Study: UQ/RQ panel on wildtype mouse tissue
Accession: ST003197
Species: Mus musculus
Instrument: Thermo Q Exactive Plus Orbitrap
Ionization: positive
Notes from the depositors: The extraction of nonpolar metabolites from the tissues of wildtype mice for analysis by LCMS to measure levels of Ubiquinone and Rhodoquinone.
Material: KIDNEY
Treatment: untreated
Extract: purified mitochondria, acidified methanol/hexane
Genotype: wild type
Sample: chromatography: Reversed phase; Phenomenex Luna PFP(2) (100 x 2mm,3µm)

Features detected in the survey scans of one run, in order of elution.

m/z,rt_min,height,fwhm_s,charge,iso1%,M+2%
847.619,5.00,9.3e4,9,-,-,-
825.672,5.00,9.0e4,6,-,-,-
741.653,5.00,8.9e4,12,1,45,-
859.695,5.00,6.9e4,5,-,-,-
954.733,5.00,5.9e4,4,-,-,-
605.530,5.00,5.9e4,7,-,-,-
697.618,5.00,5.8e4,7,-,-,-
816.630,5.00,5.5e4,4,-,-,-
633.504,5.00,4.9e4,3,-,-,-
991.724,5.00,4.7e4,11,1,65,-
673.595,5.00,4.2e4,4,-,-,-
878.280,5.00,4.0e4,2,-,-,-
742.639,5.00,3.9e4,8,-,-,-
710.514,5.00,3.8e4,5,-,-,-
823.640,5.01,1.3e5,13,-,-,-
848.633,5.01,8.5e4,5,-,-,-
955.742,5.01,8.2e4,9,-,-,-
763.591,5.01,7.0e4,6,-,-,-
676.626,5.01,6.8e4,7,-,-,-
995.704,5.01,6.7e4,5,1,85,-
870.720,5.01,6.5e4,10,-,-,-
949.713,5.01,5.9e4,7,-,-,-
862.657,5.01,5.0e4,3,-,-,-
978.741,5.02,5.0e4,6,-,-,-
619.525,5.02,4.9e4,3,-,-,-
835.231,5.02,4.2e4,5,-,-,-
713.631,5.02,3.9e4,2,-,-,-
901.670,5.03,1.6e5,7,1,72,-
604.525,5.03,1.4e5,9,-,-,-
621.543,5.03,1.2e5,4,-,-,-
762.590,5.03,7.8e4,2,-,-,-
926.724,5.03,7.1e4,7,-,-,-
793.662,5.03,6.4e4,4,-,-,-
679.476,5.03,3.9e4,13,-,-,-
766.654,5.04,1.7e5,5,1,71,-
740.645,5.04,1.2e5,6,-,-,-
608.600,5.04,1.1e5,10,1,58,-
636.624,5.05,1.8e5,8,-,-,-
792.680,5.05,1.3e5,4,-,-,-
953.721,5.05,9.4e4,6,-,-,-
875.673,5.05,5.0e4,10,-,-,-
679.587,5.05,4.1e4,5,-,-,-
910.718,5.06,1.8e5,15,-,-,-
967.748,5.06,1.5e5,8,1,58,-
654.641,5.06,1.3e5,5,1,41,-
611.547,5.06,1.3e5,4,-,-,-
645.491,5.06,1.1e5,4,1,43,-
756.535,5.06,8.8e4,4,-,-,-
922.544,5.06,7.7e4,5,1,54,-
955.720,5.06,7.5e4,3,-,-,-
906.256,5.06,7.4e4,7,1,76,74
629.617,5.06,5.7e4,5,-,-,-
912.518,5.06,4.6e4,4,1,86,53
720.629,5.06,4.1e4,3,-,-,-
713.541,5.07,1.1e5,4,1,63,-
740.507,5.07,7.0e4,3,-,-,-
699.534,5.07,6.8e4,4,1,57,-
758.561,5.07,6.4e4,9,-,-,-
859.572,5.07,6.4e4,3,-,-,-
603.438,5.07,5.8e4,4,1,43,54
924.276,5.07,5.5e4,21,-,-,-
904.693,5.07,5.2e4,10,-,-,-
926.271,5.07,5.2e4,22,1,56,46
832.246,5.07,4.6e4,7,-,-,-
674.641,5.08,1.8e5,4,-,-,-
788.521,5.08,1.2e5,6,-,-,-
844.678,5.08,1.1e5,5,1,75,-
903.678,5.08,9.9e4,10,-,-,-
648.855,5.08,9.7e4,7,1,48,-
742.525,5.08,8.8e4,4,1,56,-
976.754,5.08,5.8e4,7,-,-,-
630.835,5.08,5.0e4,9,-,-,-
900.740,5.08,4.9e4,6,-,-,-
882.707,5.08,4.4e4,4,-,-,-
621.616,5.08,4.3e4,4,-,-,-
867.136,5.08,4.0e4,4,-,-,-
696.633,5.09,1.1e5,4,-,-,-
648.401,5.09,1.1e5,8,1,42,-
613.623,5.09,1.1e5,6,-,-,-
697.632,5.09,8.4e4,8,-,-,-
688.605,5.09,7.9e4,3,-,-,-
670.374,5.09,7.4e4,8,1,38,-
630.401,5.09,7.3e4,6,-,-,-
670.848,5.09,6.3e4,8,-,-,-
638.654,5.09,4.4e4,6,-,-,-
791.604,5.10,6.4e4,6,-,-,-
752.099,5.10,6.1e4,4,-,-,-
801.611,5.10,5.7e4,10,-,-,-
792.579,5.10,4.4e4,7,-,-,-
948.693,5.10,4.3e4,13,-,-,-
870.727,5.11,8.1e4,2,-,-,-
961.750,5.11,6.5e4,8,1,77,-
770.667,5.11,4.4e4,20,-,-,-
605.526,5.11,3.9e4,8,1,44,-
610.627,5.12,1.4e5,13,1,41,-
923.756,5.12,1.3e5,19,-,-,-
914.744,5.12,1.1e5,4,-,-,-
738.622,5.12,1.1e5,9,-,-,-
677.089,5.12,9.2e4,5,2,93,-
922.729,5.12,8.1e4,7,-,-,-
702.412,5.12,4.8e4,59,-,-,-
984.780,5.12,4.2e4,2,-,-,-
734.630,5.13,1.5e5,4,1,49,-
705.543,5.13,1.3e5,10,1,49,-
773.517,5.13,9.1e4,6,-,-,-
755.542,5.13,8.2e4,6,1,65,-
724.533,5.13,5.2e4,8,-,-,-
676.585,5.13,4.1e4,4,-,-,-
755.551,5.14,1.0e5,5,1,53,-
816.655,5.14,6.3e4,6,-,-,-
837.654,5.15,1.7e5,6,-,-,-
747.611,5.15,5.8e4,3,-,-,-
753.535,5.15,5.4e4,4,-,-,-
854.723,5.15,4.8e4,4,-,-,-
635.557,5.15,4.6e4,3,-,-,-
783.583,5.15,4.2e4,5,-,-,-
863.671,5.16,1.7e5,19,1,61,-
785.622,5.16,1.7e5,7,-,-,-
842.693,5.16,1.4e5,17,-,-,-
812.638,5.16,1.4e5,15,-,-,-
690.638,5.16,1.1e5,7,1,51,-
716.550,5.16,1.1e5,4,2,66,-
641.589,5.16,9.0e4,9,-,-,-
830.489,5.16,8.7e4,4,1,71,-
953.732,5.16,7.6e4,17,-,-,-
857.678,5.16,7.2e4,12,-,-,-
789.502,5.16,7.2e4,7,1,47,-
903.703,5.16,6.5e4,3,-,-,-
829.487,5.16,6.3e4,3,-,-,-
879.737,5.16,5.9e4,7,1,67,-
959.731,5.16,5.6e4,9,-,-,-
756.028,5.16,5.6e4,2,-,-,-
660.583,5.16,4.7e4,8,-,-,-
645.500,5.16,4.6e4,8,-,-,-
763.498,5.16,4.4e4,15,-,-,-
643.606,5.17,7.5e4,9,-,-,-
966.756,5.17,6.5e4,9,-,-,-
725.526,5.17,6.1e4,4,-,-,-
987.691,5.17,6.0e4,5,1,71,-
601.570,5.17,4.7e4,12,-,-,-
985.766,5.17,4.0e4,7,-,-,-
881.683,5.18,1.7e5,5,1,60,-
992.767,5.18,1.5e5,3,1,81,-
855.676,5.18,9.1e4,5,-,-,-
853.741,5.18,8.2e4,4,-,-,-
715.570,5.18,5.7e4,6,-,-,-
862.620,5.18,3.9e4,6,-,-,-
682.599,5.19,1.5e5,4,1,59,-
703.528,5.19,1.3e5,6,1,65,-
803.624,5.19,6.0e4,15,1,53,-
726.553,5.19,5.9e4,5,-,-,-
954.755,5.19,3.9e4,7,-,-,-
943.261,5.20,1.2e5,4,-,-,-
788.502,5.20,1.1e5,45,-,-,-
848.276,5.20,9.4e4,4,1,79,102
944.253,5.20,7.5e4,4,-,-,-
945.244,5.20,5.6e4,4,-,-,-
782.563,5.20,5.4e4,9,-,-,-
962.684,5.20,4.6e4,4,-,-,-
653.582,5.20,3.9e4,4,-,-,-
852.256,5.20,3.8e4,10,1,51,-
914.757,5.21,1.7e5,8,-,-,-
759.604,5.21,1.0e5,8,-,-,-
740.527,5.21,9.5e4,6,-,-,-
814.661,5.21,9.3e4,5,-,-,-
741.523,5.21,8.5e4,5,-,-,-
772.515,5.21,7.4e4,6,-,-,-
963.703,5.21,6.3e4,4,-,-,-
677.502,5.21,5.4e4,2,-,-,-
854.738,5.21,5.0e4,2,-,-,-
862.738,5.21,4.7e4,5,-,-,-
725.519,5.21,4.5e4,6,-,-,-
860.725,5.21,4.1e4,9,-,-,-
699.629,5.21,4.0e4,9,-,-,-
758.579,5.22,6.7e4,4,-,-,-
602.575,5.22,4.0e4,8,-,-,-
755.672,5.23,4.5e4,16,-,-,-
804.266,5.24,9.8e4,4,1,69,59
805.611,5.24,4.3e4,8,-,-,-
871.733,5.25,1.6e5,9,1,46,-
887.733,5.25,1.2e5,8,-,-,-
881.706,5.26,1.8e5,3,1,62,-
963.680,5.26,1.1e5,6,1,77,-
903.683,5.26,1.0e5,12,1,60,-
848.622,5.26,9.4e4,9,-,-,-
856.713,5.26,6.3e4,3,-,-,-
768.676,5.26,4.6e4,4,-,-,-
830.699,5.26,4.1e4,8,-,-,-
849.631,5.27,1.9e5,6,1,58,-
950.705,5.27,1.1e5,7,-,-,-
855.696,5.27,1.0e5,2,-,-,-
852.624,5.27,8.0e4,5,-,-,-
791.645,5.27,7.5e4,4,1,60,-
877.689,5.27,7.2e4,4,-,-,-
752.520,5.27,6.1e4,10,-,-,-
726.451,5.27,5.8e4,7,-,-,-
972.745,5.27,5.1e4,6,-,-,-
983.773,5.27,4.6e4,10,1,66,101
886.729,5.28,1.3e5,18,-,-,-
929.702,5.28,1.3e5,9,1,69,-
